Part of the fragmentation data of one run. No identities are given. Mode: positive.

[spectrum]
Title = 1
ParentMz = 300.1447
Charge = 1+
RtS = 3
Peak m/z,I (%)
83.0235,24
105.9747,25
112.0803,8
156.8952,12
185.9844,24
200.0885,52
214.9387,56
240.9036,11
241.9410,10
258.1310,27
259.1876,43
282.1017,35
283.0535,100

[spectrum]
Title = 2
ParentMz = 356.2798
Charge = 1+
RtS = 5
Peak m/z,I (%)
121.1475,5
123.0841,100
140.1605,65
154.0890,29
199.1462,5
222.0935,4
264.2957,8
275.0376,4
296.9332,4
311.2942,4
320.7687,5
325.2484,9
338.1552,4
339.3533,10

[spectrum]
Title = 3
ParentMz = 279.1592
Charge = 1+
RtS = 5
Peak m/z,I (%)
133.1031,5
149.0231,100
158.9036,8
163.0311,5
196.9276,14
198.8951,10
200.8980,5
218.9340,9
220.8875,11
220.9704,40
260.8521,11

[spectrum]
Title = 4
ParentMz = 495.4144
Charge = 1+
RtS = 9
Peak m/z,I (%)
123.1024,5
140.0801,39
154.1799,9
342.3724,42
356.3092,39
430.0381,4
435.1744,4
436.1678,3
437.0050,7
439.1989,4
464.3890,18
465.5294,4
477.0819,7
495.4209,100

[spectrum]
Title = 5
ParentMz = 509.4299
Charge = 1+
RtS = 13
Peak m/z,I (%)
123.0938,4
154.1835,33
168.1554,2
356.2542,100
357.1997,12
369.3670,2
424.9392,5
426.8654,7
448.9350,3
450.1885,3
451.1031,5
478.3198,39
479.3943,4
491.2396,13

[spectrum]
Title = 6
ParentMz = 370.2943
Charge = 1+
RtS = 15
Peak m/z,I (%)
79.0789,2
81.0883,14
95.0635,4
98.1063,11
121.0343,2
123.0388,100
149.1522,2
154.0588,46
199.1512,28
217.1857,14
311.7938,2
314.2313,3
339.2405,7
352.1907,3

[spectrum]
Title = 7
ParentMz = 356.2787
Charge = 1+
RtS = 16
Peak m/z,I (%)
81.1152,9
98.0874,5
121.1368,4
123.0289,100
140.1741,64
154.0639,28
154.9523,3
172.0330,3
185.1254,13
199.1044,10
238.9695,7
275.3108,7
314.3662,4
325.2811,6

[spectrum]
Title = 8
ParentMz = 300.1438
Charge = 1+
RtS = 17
Peak m/z,I (%)
93.1025,3
94.0957,10
150.1512,3
198.9982,11
212.2396,5
218.9300,3
237.8007,6
242.1668,9
255.1679,8
257.2481,7
282.1539,31
283.1585,52
285.7152,3
300.1415,100

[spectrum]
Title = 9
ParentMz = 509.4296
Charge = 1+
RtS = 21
Peak m/z,I (%)
123.0948,4
154.1782,34
155.0047,1
356.2809,100
357.3636,6
369.1086,1
392.9037,1
424.9955,2
426.9802,5
449.1556,1
478.3823,36
479.4875,3
491.3847,2

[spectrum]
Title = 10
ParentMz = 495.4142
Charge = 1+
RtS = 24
Peak m/z,I (%)
123.0087,6
140.0543,100
154.0678,19
342.1592,69
356.2790,84
374.3455,3
412.9852,7
424.3547,4
436.2060,4
439.1497,6
450.9704,4
459.0135,3
464.3137,39
476.8678,5

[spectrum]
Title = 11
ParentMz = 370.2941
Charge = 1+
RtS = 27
Peak m/z,I (%)
95.1176,4
97.9857,8
122.0798,3
122.9967,100
149.0331,2
154.1341,40
161.0776,4
199.0409,24
203.1905,3
217.0849,11
232.9456,2
259.2699,2
314.2285,3
339.2381,7

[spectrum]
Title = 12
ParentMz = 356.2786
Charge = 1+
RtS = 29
Peak m/z,I (%)
81.0706,11
84.1138,2
94.9890,2
123.0106,100
140.1128,92
154.1666,28
185.1506,10
199.1895,7
275.0157,4
296.9306,5
320.9305,4
338.3077,15
339.3824,7
340.2296,4

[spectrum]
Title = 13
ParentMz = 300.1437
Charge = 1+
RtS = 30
Peak m/z,I (%)
96.0711,19
183.0117,19
199.0848,11
200.1629,28
211.1093,8
231.1543,10
239.0331,8
239.9811,61
241.1867,24
258.2425,17
281.9729,81
283.2444,100
287.9215,21

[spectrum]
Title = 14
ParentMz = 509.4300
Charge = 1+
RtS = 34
Peak m/z,I (%)
123.0370,2
154.0708,30
356.2527,100
478.4560,28
479.4745,1
491.5882,2

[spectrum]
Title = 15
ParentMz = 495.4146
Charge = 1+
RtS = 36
Peak m/z,I (%)
123.0396,10
140.0490,93
154.0452,25
342.3242,83
343.2843,7
356.2172,100
357.3462,13
409.6907,8
435.0668,8
436.9065,5
439.2424,8
464.4818,33
477.0993,7
478.3820,10

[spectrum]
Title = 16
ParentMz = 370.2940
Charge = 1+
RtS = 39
Peak m/z,I (%)
81.0180,12
95.0814,4
98.1172,6
121.1553,2
123.0223,100
149.0258,3
154.0928,41
176.1816,2
189.2164,3
199.0437,25
217.2152,12
243.0754,3
311.3536,2
339.3696,5

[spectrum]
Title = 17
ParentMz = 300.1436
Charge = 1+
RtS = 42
Peak m/z,I (%)
121.9662,14
128.9925,12
132.1754,14
142.0634,44
170.0840,27
194.0807,9
199.1123,11
212.9515,6
218.9327,68
241.0749,37
242.1573,26
281.9008,59
283.1271,100

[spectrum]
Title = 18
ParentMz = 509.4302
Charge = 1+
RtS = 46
Peak m/z,I (%)
123.0391,4
154.0190,31
356.1824,100
357.0443,1
465.7406,1
478.2842,28
491.2011,1

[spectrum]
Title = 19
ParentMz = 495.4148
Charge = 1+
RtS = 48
Peak m/z,I (%)
123.0546,15
140.0545,100
154.1489,27
175.0093,5
342.2138,97
356.1809,84
412.8168,6
434.9500,7
436.0919,5
436.9872,11
464.3268,41
467.0827,6
477.2734,6
478.2329,9

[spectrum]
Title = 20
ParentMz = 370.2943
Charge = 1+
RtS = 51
Peak m/z,I (%)
79.1000,3
81.0284,11
95.0983,6
98.1049,12
121.0475,3
123.0294,100
149.0474,2
154.1615,39
161.0474,3
198.9922,26
203.2109,3
217.2261,9
233.2655,2
339.2181,9

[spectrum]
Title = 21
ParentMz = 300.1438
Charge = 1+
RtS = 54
Peak m/z,I (%)
82.9882,7
84.0170,13
106.1299,12
143.0471,8
165.1202,4
200.0966,7
241.0287,16
242.1938,33
242.8688,20
258.0435,25
273.2357,7
283.3336,100

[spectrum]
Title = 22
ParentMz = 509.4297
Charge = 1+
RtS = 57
Peak m/z,I (%)
123.0175,3
154.0240,32
356.1873,100
357.1234,1
478.3139,31
491.3907,1

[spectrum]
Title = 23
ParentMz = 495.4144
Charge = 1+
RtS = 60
Peak m/z,I (%)
122.8822,5
140.0863,86
154.1073,13
342.2421,75
356.1880,100
357.2500,10
410.9392,8
412.8623,7
436.7028,9
437.6698,4
464.2937,31
465.3355,5
476.9868,10
478.2816,10

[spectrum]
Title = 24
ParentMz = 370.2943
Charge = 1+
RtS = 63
Peak m/z,I (%)
81.0776,16
95.0852,4
123.0735,100
133.0640,2
154.0742,47
174.2099,3
199.1513,29
217.0260,9
229.2245,2
233.2562,2
234.2230,2
259.3124,3
285.2690,2
339.2309,7

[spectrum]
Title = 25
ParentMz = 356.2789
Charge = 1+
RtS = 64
Peak m/z,I (%)
98.0800,13
103.1127,6
123.1478,100
140.0917,99
140.9108,5
185.1363,15
264.2504,3
296.0851,2
298.0991,4
299.0394,7
325.2286,6
326.0905,4
338.3442,4
339.2871,9

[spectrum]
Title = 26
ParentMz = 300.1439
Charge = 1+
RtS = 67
Peak m/z,I (%)
106.1286,12
123.0227,12
174.1374,15
195.9863,52
199.0021,32
200.1309,32
215.0908,17
240.2118,13
241.0927,42
242.8980,24
256.1272,23
264.8341,9
282.1481,95
283.2142,100

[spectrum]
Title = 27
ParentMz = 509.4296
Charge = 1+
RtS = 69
Peak m/z,I (%)
123.0751,4
154.0884,31
338.3419,1
356.3256,100
357.3811,1
424.9730,2
478.3804,30
479.4526,1
491.3621,1

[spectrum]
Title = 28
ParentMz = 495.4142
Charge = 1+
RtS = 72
Peak m/z,I (%)
123.1027,6
140.0330,100
154.0745,28
239.3002,5
342.2304,75
356.2342,98
357.1786,14
436.9687,11
439.3543,6
451.6707,6
452.9322,7
464.3708,28
465.4877,11
478.3940,9

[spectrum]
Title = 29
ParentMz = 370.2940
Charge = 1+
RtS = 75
Peak m/z,I (%)
81.0660,12
95.1031,6
98.0285,10
123.0153,100
139.0541,3
149.0488,3
154.0855,34
199.0321,30
217.0853,13
255.1438,2
258.2588,2
273.2587,2
287.3271,3
339.1978,10

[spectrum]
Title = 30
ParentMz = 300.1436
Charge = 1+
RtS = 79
Peak m/z,I (%)
87.0768,22
106.1353,17
108.0515,10
200.2145,17
212.1598,11
226.0254,24
241.1586,51
242.2558,64
255.0801,17
259.1753,24
271.0895,16
282.2676,100

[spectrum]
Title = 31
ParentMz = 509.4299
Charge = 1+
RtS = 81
Peak m/z,I (%)
123.0746,2
154.0559,30
356.2342,100
357.2502,3
423.9317,1
478.3215,26

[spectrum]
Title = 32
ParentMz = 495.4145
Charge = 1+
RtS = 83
Peak m/z,I (%)
123.0641,10
140.0489,95
154.1939,16
342.1743,57
356.3620,100
357.3845,9
407.1736,6
412.8691,5
435.0410,11
439.2308,13
459.3965,7
464.4683,26
465.3900,6
477.1924,10

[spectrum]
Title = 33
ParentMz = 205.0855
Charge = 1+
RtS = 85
Peak m/z,I (%)
104.0990,8
104.9785,17
121.0214,17
135.0501,8
147.1944,7
149.1217,100
162.8746,8
187.2076,11

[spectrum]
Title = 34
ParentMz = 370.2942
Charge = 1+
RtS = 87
Peak m/z,I (%)
72.1029,2
81.0714,13
98.1043,10
123.0247,100
123.8375,2
139.0532,2
147.0086,2
154.0667,37
161.1600,2
167.0913,2
199.0804,33
217.1475,10
257.3156,3
339.2880,11

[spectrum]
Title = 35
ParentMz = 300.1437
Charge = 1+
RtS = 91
Peak m/z,I (%)
111.0024,24
126.1680,6
144.8630,13
169.1098,4
176.0695,6
214.0126,5
214.9396,23
240.2815,11
241.2975,29
242.1161,17
254.0173,9
256.1868,6
282.7484,100

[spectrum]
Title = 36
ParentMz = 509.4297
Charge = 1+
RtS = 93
Peak m/z,I (%)
123.1380,3
154.1021,34
356.2669,100
357.3999,4
426.9476,2
450.2545,1
451.1412,1
478.3906,27
479.4315,2
491.4013,2
500.5706,1

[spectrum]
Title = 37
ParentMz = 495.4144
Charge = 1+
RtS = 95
Peak m/z,I (%)
123.1475,8
140.0619,80
154.1496,20
342.2874,55
356.2635,100
357.3219,4
373.3889,4
435.1722,5
437.0201,9
439.2166,8
453.2397,5
464.3179,36
465.3489,6
478.2949,11

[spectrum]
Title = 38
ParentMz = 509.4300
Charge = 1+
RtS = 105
Peak m/z,I (%)
123.1002,3
154.0950,24
356.2447,100
357.2389,4
464.9052,1
478.4141,32
479.4090,2
491.5272,2

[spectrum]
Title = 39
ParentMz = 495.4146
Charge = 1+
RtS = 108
Peak m/z,I (%)
123.0856,8
140.0764,94
154.1366,24
342.3090,53
356.3947,100
357.3490,6
410.9925,6
412.8711,6
436.9489,7
437.9228,7
439.2812,5
451.8783,6
464.3826,37
477.2571,10

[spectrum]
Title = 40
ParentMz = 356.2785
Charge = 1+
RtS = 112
Peak m/z,I (%)
95.1097,13
123.0680,100
140.0812,97
149.0568,4
154.1870,41
167.9575,6
198.2329,6
199.1485,11
203.1393,6
229.9012,5
296.9565,12
299.1463,5
310.3275,6
325.0931,8

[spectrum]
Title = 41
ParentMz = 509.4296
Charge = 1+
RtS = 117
Peak m/z,I (%)
123.0385,3
154.0856,26
356.2561,100
357.2591,4
426.8327,2
478.3473,28
479.4151,1
490.6917,1

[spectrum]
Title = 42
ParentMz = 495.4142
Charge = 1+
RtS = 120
Peak m/z,I (%)
123.0652,10
140.0206,100
154.1166,23
342.1812,58
356.1988,87
357.2213,11
409.9468,5
410.8278,6
412.8694,6
435.8694,5
437.0830,10
464.2935,34
477.3702,6
478.1104,7

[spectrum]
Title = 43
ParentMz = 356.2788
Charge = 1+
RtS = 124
Peak m/z,I (%)
81.0806,11
98.0461,15
123.0888,100
140.1188,50
154.0833,33
185.0917,6
199.1318,29
217.1508,14
276.2571,7
296.0359,9
297.0982,4
325.0456,14
339.0975,23
356.2777,53

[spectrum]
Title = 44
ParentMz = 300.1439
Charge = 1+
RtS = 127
Peak m/z,I (%)
107.0105,20
107.9245,8
138.1478,8
160.1174,11
199.2078,16
214.0185,13
241.0143,18
242.1462,28
256.0271,16
257.2731,18
258.1250,34
273.9540,13
282.1974,54
283.1994,100

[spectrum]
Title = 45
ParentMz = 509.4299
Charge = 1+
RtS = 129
Peak m/z,I (%)
123.0797,4
154.0473,30
356.2195,100
356.9848,3
478.3583,26
491.1048,3
491.8799,2
500.7657,5

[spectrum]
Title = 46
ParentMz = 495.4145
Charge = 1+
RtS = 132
Peak m/z,I (%)
123.1116,10
140.0351,92
154.0880,16
342.3102,75
351.1028,8
356.3201,100
357.2957,6
398.0801,28
464.3754,26
465.4593,10
468.2654,15
477.1200,10
478.2201,40
486.7285,31

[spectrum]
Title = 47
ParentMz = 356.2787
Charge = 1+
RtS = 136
Peak m/z,I (%)
104.1028,6
123.0494,100
140.1294,66
147.9380,5
177.0085,19
185.2033,16
199.2134,8
202.9919,18
311.2443,9
323.1653,7
324.2345,41
325.2229,12
338.1888,66
339.1746,19

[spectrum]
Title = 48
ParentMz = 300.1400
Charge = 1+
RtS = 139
Peak m/z,I (%)
146.0876,5
227.1072,8
239.2572,9
240.1093,14
242.1292,11
254.1187,17
255.0658,7
256.3197,8
257.1795,6
268.1172,6
271.0417,9
272.2278,22
282.0582,56
283.0975,100

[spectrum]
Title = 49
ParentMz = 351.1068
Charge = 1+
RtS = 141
Peak m/z,I (%)
99.0081,14
171.1411,100
172.1599,62
179.0640,11
211.1962,35
218.1201,47
219.2556,26
221.0862,10
275.0797,8
293.0914,37
307.3351,16
319.1924,44
333.2202,54
334.1362,22

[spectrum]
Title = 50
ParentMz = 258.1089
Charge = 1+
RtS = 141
Peak m/z,I (%)
104.1066,100
124.9995,5
184.0730,10
199.0363,1
258.1125,61

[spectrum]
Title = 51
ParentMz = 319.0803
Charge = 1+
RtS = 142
Peak m/z,I (%)
137.9440,5
166.0487,10
188.0701,30
204.2359,4
214.0852,6
255.1102,8
256.0960,97
259.1041,7
273.1235,11
274.1084,9
283.1078,4
284.0911,39
301.1175,13
302.1013,100

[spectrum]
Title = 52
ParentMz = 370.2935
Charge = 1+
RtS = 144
Peak m/z,I (%)
98.0183,16
123.0326,100
147.1502,3
154.1077,33
184.0982,7
189.1039,3
199.1374,35
216.9869,8
283.1787,19
296.1740,3
324.2442,3
339.2211,8
342.4184,3
352.1928,10

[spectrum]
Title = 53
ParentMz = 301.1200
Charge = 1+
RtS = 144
Peak m/z,I (%)
226.0731,2
227.1178,2
229.0966,2
237.0495,2
240.0884,2
241.0970,23
255.1125,100
257.1279,2
272.1469,2
273.1227,1
283.1074,38

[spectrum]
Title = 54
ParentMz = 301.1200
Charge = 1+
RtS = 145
Peak m/z,I (%)
255.0494,36
257.0668,26
283.0175,100
284.0550,2

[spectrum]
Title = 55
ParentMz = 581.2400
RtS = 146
Peak m/z,I (%)
253.0738,12
285.0490,1
295.0610,100
295.9120,1
297.0745,3
537.2037,16
563.1724,3

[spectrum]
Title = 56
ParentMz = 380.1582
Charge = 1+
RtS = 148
Peak m/z,I (%)
97.0043,16
104.0767,4
116.9239,4
119.0708,7
167.0458,9
197.0568,74
215.0674,100
243.0176,30
274.0087,4
275.0417,5
293.0529,17

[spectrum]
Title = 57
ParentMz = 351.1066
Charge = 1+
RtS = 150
Peak m/z,I (%)
162.8968,14
171.1427,69
172.1012,11
179.0576,9
210.0801,15
211.2575,28
218.2065,100
219.2045,34
232.2520,15
239.0265,8
308.2109,19
315.0052,13
319.1381,32
332.9244,15

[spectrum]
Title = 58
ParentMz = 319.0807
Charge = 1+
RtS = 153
Peak m/z,I (%)
147.0882,16
160.0094,14
191.1758,19
223.1033,12
226.9291,15
237.1223,53
245.1085,15
259.1773,25
277.2580,8
281.0088,8
284.1556,46
287.1528,100
301.3296,42
302.1601,57

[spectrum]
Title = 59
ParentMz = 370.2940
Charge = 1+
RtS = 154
Peak m/z,I (%)
81.0643,11
95.0726,6
98.0936,7
123.0208,100
154.0517,42
184.0750,4
199.1826,32
217.1046,9
250.9518,4
254.0599,8
255.0915,4
283.1672,27
288.2571,6
339.2332,8

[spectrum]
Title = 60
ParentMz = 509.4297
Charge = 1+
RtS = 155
Peak m/z,I (%)
123.0443,3
154.0504,25
356.2849,100
357.1688,3
427.0601,1
478.3568,27
479.3813,2
491.3284,2

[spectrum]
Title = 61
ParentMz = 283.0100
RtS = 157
Peak m/z,I (%)
89.0015,65
132.9920,100
151.1419,1
175.1873,1
177.0150,97
195.1293,21
208.9835,1
221.0808,8
239.0835,13
241.1004,4
251.0949,1
255.0340,2
265.0977,14
266.1086,3

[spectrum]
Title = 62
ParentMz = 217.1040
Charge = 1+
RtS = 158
Peak m/z,I (%)
83.1032,21
95.0287,16
101.0397,14
119.0385,13
128.9506,18
129.8261,14
132.9957,14
135.0905,18
143.0779,45
158.0069,13
173.1878,38
185.1638,45
198.1949,15
199.2271,100

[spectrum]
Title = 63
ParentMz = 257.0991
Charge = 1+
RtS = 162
Peak m/z,I (%)
81.0527,10
88.0885,12
123.0664,10
143.1703,12
150.9728,5
155.0380,10
159.0371,100
159.9754,6
193.2142,10
197.0555,10
211.1605,9
214.1315,7
225.0522,13
239.2061,58

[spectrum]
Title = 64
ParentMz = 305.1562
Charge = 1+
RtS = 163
Peak m/z,I (%)
128.9770,9
155.1314,16
205.1755,19
217.2062,10
223.1558,32
227.0452,61
243.2437,17
245.2473,10
248.2715,9
259.2700,10
261.0006,9
269.2853,19
273.2579,100
287.2495,79

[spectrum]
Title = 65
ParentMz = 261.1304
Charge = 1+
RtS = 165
Peak m/z,I (%)
129.0127,2
135.0840,1
139.0695,2
155.0218,5
161.0951,3
165.1097,3
173.1218,2
179.0125,3
183.0196,82
201.0805,3
217.0216,3
226.2069,2
228.9601,100
243.0384,12

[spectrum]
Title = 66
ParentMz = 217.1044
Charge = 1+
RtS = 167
Peak m/z,I (%)
101.0841,10
129.0170,9
130.1145,9
147.1911,8
149.0465,8
153.1792,10
155.1534,52
156.9743,17
158.0135,8
171.1919,11
172.9985,100
185.1617,13
189.2245,10
199.1126,93

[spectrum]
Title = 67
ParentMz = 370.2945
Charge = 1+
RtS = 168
Peak m/z,I (%)
81.0827,11
98.0879,12
122.9803,100
135.0748,4
148.9863,5
154.0366,41
199.1413,36
217.1576,11
243.2777,6
283.0354,7
288.2089,4
338.0800,10
339.2615,8
353.1357,10

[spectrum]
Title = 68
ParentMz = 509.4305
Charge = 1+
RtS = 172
Peak m/z,I (%)
123.0219,2
154.0424,32
356.1973,100
357.2313,5
367.0582,1
369.2710,1
477.1251,1
478.2997,32
479.3124,2
491.2007,3
492.0877,2

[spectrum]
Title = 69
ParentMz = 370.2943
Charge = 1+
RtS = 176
Peak m/z,I (%)
95.1014,4
98.0802,9
123.0526,100
135.0724,3
149.1944,2
154.1274,37
199.2032,15
215.2520,3
217.0054,8
243.1710,5
338.2292,7
339.2459,6
352.4378,4
370.2913,92

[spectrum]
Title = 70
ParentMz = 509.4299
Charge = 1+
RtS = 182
Peak m/z,I (%)
123.0212,2
154.0669,25
154.8863,1
168.1177,1
356.2063,100
357.2803,6
426.9142,1
438.4246,2
449.1008,2
477.1231,2
478.3071,27
479.2638,2
491.4017,5

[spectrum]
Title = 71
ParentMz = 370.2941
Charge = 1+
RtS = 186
Peak m/z,I (%)
79.0965,2
81.0221,10
95.0400,2
98.1269,11
123.0151,100
154.0763,36
160.9372,3
190.1912,3
199.1258,21
217.1414,5
259.2014,3
288.2948,3
339.2787,6
352.2373,6

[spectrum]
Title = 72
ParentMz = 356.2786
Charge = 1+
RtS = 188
Peak m/z,I (%)
79.0359,12
81.0544,19
123.0601,100
139.9778,58
140.8156,6
153.1577,6
153.9716,26
199.1425,10
203.7794,5
217.1192,9
325.2997,7
326.2269,6
338.2830,20
339.2695,15

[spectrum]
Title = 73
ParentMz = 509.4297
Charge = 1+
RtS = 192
Peak m/z,I (%)
123.1076,3
154.0606,29
356.2767,100
357.2883,3
427.0632,1
449.2741,1
450.6638,2
473.5352,2
478.3822,29
479.4563,2
491.3279,4

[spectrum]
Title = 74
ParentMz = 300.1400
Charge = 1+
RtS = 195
Peak m/z,I (%)
80.9948,3
99.0387,17
159.0527,2
199.2497,4
214.9531,5
232.2680,2
239.0393,2
241.1927,16
250.0531,2
255.2003,3
268.1038,2
282.1635,13
283.0272,100
285.0664,2

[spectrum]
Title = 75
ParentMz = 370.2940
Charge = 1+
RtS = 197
Peak m/z,I (%)
81.1077,7
95.0128,3
98.0981,11
123.0153,100
135.0650,3
147.0979,3
148.1170,3
154.0578,42
171.1135,3
199.1391,25
217.0915,8
243.2112,3
339.1943,8
353.2622,4

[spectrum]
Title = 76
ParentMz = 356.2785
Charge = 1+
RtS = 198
Peak m/z,I (%)
81.1008,13
123.0235,100
140.1247,73
154.0336,33
166.9996,11
185.0580,7
199.1068,15
217.1213,13
241.2133,9
250.1963,7
286.1774,26
298.8604,10
338.2322,11
339.1227,22

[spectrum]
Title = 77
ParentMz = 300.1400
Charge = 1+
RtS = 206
Peak m/z,I (%)
86.1038,22
123.1409,6
168.0705,3
241.1324,7
242.1106,4
242.8187,3
254.3107,3
258.0618,3
265.3062,3
277.2144,4
282.1233,19
283.0523,100
283.7083,4
291.6990,3

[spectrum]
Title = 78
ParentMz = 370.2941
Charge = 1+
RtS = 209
Peak m/z,I (%)
79.0566,2
98.0813,9
121.0575,2
122.9923,100
154.1154,40
199.0493,32
206.2642,2
217.0558,11
243.1477,3
244.1234,4
285.0136,2
339.2702,10
352.1600,6
353.2122,3

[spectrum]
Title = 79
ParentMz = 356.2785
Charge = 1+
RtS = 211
Peak m/z,I (%)
81.0650,9
123.0171,100
139.9859,71
154.1021,25
185.0503,6
199.0964,14
203.1079,5
296.1144,5
297.0000,7
311.1234,4
314.2587,4
325.0498,9
338.3356,14
339.2755,13

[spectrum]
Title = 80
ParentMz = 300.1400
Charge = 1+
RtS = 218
Peak m/z,I (%)
118.0203,3
200.0451,3
207.2289,6
218.0861,5
219.1239,3
229.2816,2
230.1991,5
237.1706,9
241.2866,3
256.1888,2
269.2314,3
272.2013,3
282.3158,25
283.2473,100

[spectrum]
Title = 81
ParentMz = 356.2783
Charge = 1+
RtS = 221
Peak m/z,I (%)
81.0947,12
123.1034,100
140.0399,65
154.1015,18
171.1085,4
186.0904,4
199.1612,12
227.1839,4
264.7667,4
297.0406,5
321.2103,4
338.2500,16
339.1881,16
348.0661,4

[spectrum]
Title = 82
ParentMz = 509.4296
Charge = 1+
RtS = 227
Peak m/z,I (%)
123.1406,2
154.1528,26
356.2755,100
357.3494,5
424.0907,1
427.0336,2
449.2617,1
451.2891,2
473.3004,2
478.4454,30
479.3508,2
491.2762,8

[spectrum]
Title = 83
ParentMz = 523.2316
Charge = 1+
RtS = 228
Peak m/z,I (%)
90.1129,48
128.9532,100
168.1385,98
184.9986,53
298.8313,45
387.1941,72
397.8315,59
405.3495,65
433.1524,81
434.6724,44
438.2643,74
464.2154,49
465.1777,83

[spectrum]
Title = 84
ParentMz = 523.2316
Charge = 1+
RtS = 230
Peak m/z,I (%)
168.1973,8
369.2917,5
405.1606,5
415.2351,4
438.4136,13
463.1585,11
465.1570,100
467.0366,6
479.0061,5
485.2115,6
491.2224,15
504.5469,28
505.4342,30
514.5043,4

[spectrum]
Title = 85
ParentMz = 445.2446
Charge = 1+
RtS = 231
Peak m/z,I (%)
118.8814,18
128.9536,17
139.9953,18
156.1549,18
165.8304,22
253.1943,43
259.1455,20
271.2045,100
332.0497,18
385.3148,22
399.3223,23
409.3099,59
417.1978,19
427.3204,73

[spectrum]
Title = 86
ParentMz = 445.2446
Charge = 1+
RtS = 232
Peak m/z,I (%)
95.0479,5
271.2828,24
297.1219,4
302.9500,4
363.0588,12
367.2924,6
385.1748,7
391.3427,6
399.4038,6
409.2922,29
417.3299,8
427.2314,100
429.1620,17
436.8366,7

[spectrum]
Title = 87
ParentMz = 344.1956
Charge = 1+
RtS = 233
Peak m/z,I (%)
98.9336,4
104.9920,9
120.9003,4
128.9534,16
133.0826,4
209.9697,4
239.1191,8
257.1285,10
262.8996,10
284.1921,13
285.2069,43
297.1228,100
312.1442,16
313.1531,17

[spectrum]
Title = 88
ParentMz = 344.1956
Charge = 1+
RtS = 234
Peak m/z,I (%)
85.0325,19
163.1072,4
183.1702,11
257.2097,8
262.9367,9
284.0838,19
285.1398,100
286.2320,12
297.0805,25
299.3217,3
312.2168,59
313.0813,5
326.2636,3
327.1830,25

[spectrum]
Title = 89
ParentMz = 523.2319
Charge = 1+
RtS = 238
Peak m/z,I (%)
240.2145,2
335.2990,5
355.2755,2
404.2213,3
406.9708,4
441.1191,7
463.2003,6
464.3471,5
465.1791,100
479.0149,9
491.4018,3
504.3973,31
505.3645,14
506.2882,2

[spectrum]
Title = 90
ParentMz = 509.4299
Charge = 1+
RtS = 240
Peak m/z,I (%)
123.1455,3
154.0634,28
356.3073,100
357.3077,5
377.3676,1
427.2762,1
449.2082,2
451.2133,2
465.3191,2
473.3672,1
477.3007,1
478.3971,31
491.3419,6
492.4341,2

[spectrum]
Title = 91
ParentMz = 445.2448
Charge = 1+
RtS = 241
Peak m/z,I (%)
115.0253,7
271.2296,13
333.1535,11
357.4336,7
363.0402,28
383.2572,6
385.1660,19
399.3525,15
409.2944,20
413.2773,10
427.3399,100
428.0479,8
429.2030,6
436.6649,10

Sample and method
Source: Homo sapiens
Acquired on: LTQ Velos ETD
This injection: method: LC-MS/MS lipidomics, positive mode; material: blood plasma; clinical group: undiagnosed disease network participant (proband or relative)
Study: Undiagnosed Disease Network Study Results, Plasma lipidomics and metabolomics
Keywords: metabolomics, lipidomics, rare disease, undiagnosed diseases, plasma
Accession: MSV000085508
